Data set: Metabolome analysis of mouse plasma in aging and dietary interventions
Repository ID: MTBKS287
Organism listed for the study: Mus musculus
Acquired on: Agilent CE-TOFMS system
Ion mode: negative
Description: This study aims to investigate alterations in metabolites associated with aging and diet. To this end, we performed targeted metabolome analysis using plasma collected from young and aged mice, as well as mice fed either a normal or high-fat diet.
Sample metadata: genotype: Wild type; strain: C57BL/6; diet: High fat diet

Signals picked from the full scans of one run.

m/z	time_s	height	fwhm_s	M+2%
106.021	686	1.7e3	24	-
59.913	686	8.4e3	4	-
58.829	686	4.5e3	6	-
61.226	686	2.5e3	5	-
118.337	686	2.1e3	6	-
61.090	687	3.2e3	10	-
118.704	687	1.7e3	3	-
121.227	688	2.3e3	5	-
60.862	688	2.8e3	5	-
118.287	688	2.1e3	6	-
118.046	688	2.0e3	7	-
61.692	689	1.6e3	4	-
61.929	689	1.4e3	4	-
58.718	690	4.3e3	5	-
61.472	690	1.9e3	3	-
60.184	690	7.2e3	21	-
123.993	690	2.1e3	27	-
61.500	690	1.8e3	3	-
194.983	690	1.7e3	7	-
60.266	692	5.8e3	7	-
61.272	692	2.3e3	7	-
61.249	692	2.3e3	9	-
152.064	692	1.8e3	8	-
61.609	692	1.6e3	5	-
134.047	692	2.0e3	6	-
118.476	692	1.9e3	5	-
696.036	692	1.3e3	25	-
58.860	693	4.3e3	7	-
120.938	693	2.8e3	7	-
61.459	694	1.8e3	4	-
121.971	694	1.4e3	3	-
92.223	694	3.4e3	7	-
118.933	694	1.8e3	6	-
89.024	694	1.4e3	68	-
120.312	695	5.6e3	8	-
121.175	695	2.6e3	11	-
60.826	696	2.8e3	7	-
152.059	696	1.7e3	10	-
120.625	696	3.6e3	5	-
120.862	696	2.7e3	5	-
77.026	696	2.5e3	3	-
61.094	697	3.1e3	7	-
120.204	698	7.3e3	6	-
120.434	698	4.6e3	7	-
60.958	698	2.5e3	5	-
58.638	698	4.0e3	7	-
124.035	698	1.9e3	11	-
61.326	699	2.1e3	7	-
59.950	700	7.6e3	4	-
120.408	700	4.7e3	4	-
60.419	700	4.6e3	7	-
61.591	700	1.8e3	10	-
60.867	701	2.8e3	6	-
120.172	702	8.0e3	16	-
60.446	702	4.5e3	7	-
194.988	702	1.5e3	13	-
92.548	702	1.5e3	7	-
61.911	702	1.5e3	5	-
60.396	702	4.6e3	9	-
58.624	702	3.7e3	7	-
92.336	702	2.5e3	8	-
92.313	702	2.5e3	6	-
121.271	702	2.2e3	5	-
60.713	703	3.2e3	5	-
92.291	703	2.8e3	5	-
118.793	704	1.7e3	11	-
59.940	704	7.8e3	6	-
119.987	704	6.8e3	4	-
121.675	704	1.8e3	9	-
121.226	706	2.4e3	5	-
117.915	706	1.4e3	4	-
118.311	706	2.0e3	6	-
118.882	707	1.8e3	11	-
75.980	708	2.0e3	13	-
62.149	708	1.4e3	5	-
58.838	708	4.3e3	3	-
62.031	708	2.7e3	11	-
92.604	708	1.4e3	7	-
60.913	710	2.7e3	7	-
118.274	710	2.1e3	9	-
60.184	710	6.9e3	6	-
60.872	710	2.7e3	7	-
58.749	711	4.3e3	6	-
61.390	711	2.4e3	9	-
118.964	711	1.8e3	9	-
682.018	712	3.9e3	15	-
61.445	712	2.1e3	5	-
120.530	712	4.0e3	4	-
207.016	713	2.5e3	7	-
118.084	714	2.0e3	5	-
61.961	714	1.6e3	6	-
683.012	714	1.6e3	44	-
119.987	715	6.7e3	6	-
94.015	716	3.6e3	62	-
121.611	716	1.7e3	8	-
92.162	717	5.1e3	13	-
121.534	717	1.8e3	7	-
120.172	718	7.8e3	12	-
58.784	718	4.2e3	6	-
60.763	718	3.1e3	5	-
152.059	718	1.6e3	5	-
194.988	718	1.6e3	10	-
58.967	718	4.6e3	7	-
58.802	718	4.4e3	9	-
682.025	718	2.4e3	22	-
92.130	719	8.5e3	17	-
58.651	720	3.9e3	6	-
134.043	720	2.4e3	86	-
62.024	720	2.5e3	5	-
61.468	720	1.9e3	6	-
60.727	721	3.1e3	6	-
120.907	722	2.7e3	10	-
59.922	722	8.2e3	6	-
92.190	722	3.8e3	5	-
60.681	722	3.4e3	6	-
75.980	722	1.9e3	25	-
123.993	723	1.9e3	3	-
94.991	723	1.6e3	48	-
89.024	723	1.4e3	13	-
118.749	724	2.0e3	7	-
118.122	724	2.0e3	7	-
194.983	724	1.8e3	7	-
94.018	725	3.3e3	15	-
152.064	726	1.7e3	25	-
134.043	726	2.1e3	5	-
91.037	727	2.3e3	12	-
92.144	729	8.2e3	5	-
120.370	729	4.9e3	4	-
118.438	729	2.0e3	5	-
120.523	730	4.1e3	5	-
92.224	730	3.5e3	7	-
121.175	730	2.6e3	5	-
118.964	730	1.9e3	8	-
61.636	730	1.7e3	5	-
121.406	730	2.0e3	9	-
120.728	731	3.2e3	3	-
194.988	732	1.7e3	10	-
118.191	732	2.2e3	7	-
118.109	732	2.1e3	5	-
118.881	732	1.8e3	5	-
120.804	733	3.0e3	7	-
61.149	733	2.5e3	6	-
61.788	733	1.4e3	10	-
120.274	734	5.6e3	6	-
62.195	734	1.4e3	6	-
122.099	734	1.4e3	9	-
118.907	735	1.7e3	5	-
68.998	736	4.8e3	3	-
118.312	736	2.3e3	7	-
734.005	736	2.0e3	3	-
94.016	736	3.9e3	158	-
118.622	737	1.9e3	5	-
150.043	738	1.5e3	12	-
121.278	739	2.2e3	9	-
61.372	739	2.0e3	5	-
62.094	739	1.4e3	7	-
124.036	739	1.9e3	7	-
121.509	739	1.9e3	9	-
61.851	739	1.5e3	9	-
62.131	739	1.3e3	6	-
60.166	740	7.1e3	3	-
118.148	740	2.2e3	4	-
118.927	740	1.9e3	4	-
92.224	741	3.4e3	6	-
61.189	741	2.5e3	3	-
682.022	741	1.8e3	27	-
92.131	741	8.0e3	5	-
58.758	741	4.4e3	10	-
61.354	741	2.1e3	6	-
61.883	741	1.5e3	3	-
58.550	742	3.0e3	4	-
118.413	742	2.0e3	6	-
194.988	742	1.9e3	6	-
120.932	743	2.8e3	5	-
92.341	743	2.6e3	11	-
144.996	743	1.8e3	123	-
61.573	743	1.7e3	7	-
123.990	744	1.8e3	5	-
106.021	744	1.6e3	24	-
118.933	745	1.9e3	6	-
119.930	746	7.4e3	7	-
60.690	746	3.2e3	4	-
61.518	746	1.8e3	5	-
150.048	746	1.4e3	13	-
120.173	747	7.9e3	9	-
134.043	747	2.1e3	15	-
59.950	747	7.9e3	5	-
61.090	747	3.2e3	15	-
61.281	747	2.1e3	5	-
118.767	747	1.8e3	8	-
75.983	747	1.6e3	3	-
194.983	747	1.6e3	5	-
60.184	748	7.0e3	43	-
58.838	748	4.2e3	4	-
60.546	749	3.9e3	3	-
118.736	749	1.8e3	6	-
61.687	749	1.6e3	5	-
119.975	749	7.1e3	9	-
60.351	749	5.2e3	5	-
118.052	749	2.0e3	5	-
